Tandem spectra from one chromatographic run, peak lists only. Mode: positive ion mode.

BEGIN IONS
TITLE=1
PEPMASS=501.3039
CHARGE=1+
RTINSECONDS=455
70.0652 11
71.0858 5
83.0628 4
137.1161 5
155.0092 6
177.0541 6
182.1312 5
241.7619 4
294.1198 5
432.8411 5
501.3019 100
END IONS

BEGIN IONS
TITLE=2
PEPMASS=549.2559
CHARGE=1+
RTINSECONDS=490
70.0652 19
86.0962 13
210.9775 8
240.0066 7
380.8025 7
420.0199 7
508.2703 7
521.2518 7
549.2537 100
END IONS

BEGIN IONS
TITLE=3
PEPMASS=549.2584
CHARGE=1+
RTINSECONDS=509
69.0696 8
70.0652 16
79.0180 6
81.0699 8
86.0964 14
93.0694 5
131.0701 8
308.9886 7
433.2048 10
489.5563 7
549.2546 100
END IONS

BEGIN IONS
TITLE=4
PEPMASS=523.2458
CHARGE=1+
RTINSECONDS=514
57.0234 2
57.0700 7
58.0655 3
70.0650 8
71.0854 3
72.0807 3
85.1010 4
86.0964 4
87.0770 3
95.0858 4
98.9839 3
205.0865 3
306.2766 3
523.2447 100
END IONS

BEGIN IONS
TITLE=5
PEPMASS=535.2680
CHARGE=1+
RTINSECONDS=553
54.9728 5
57.0700 5
71.0852 6
195.0018 14
310.0938 7
405.2063 9
435.2527 10
486.1199 8
507.2746 14
535.2659 100
END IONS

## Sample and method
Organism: Mus musculus
MS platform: Q Exactive
Run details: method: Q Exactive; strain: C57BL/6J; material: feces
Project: Hyperglycemic Gut Antibiotic Resilience
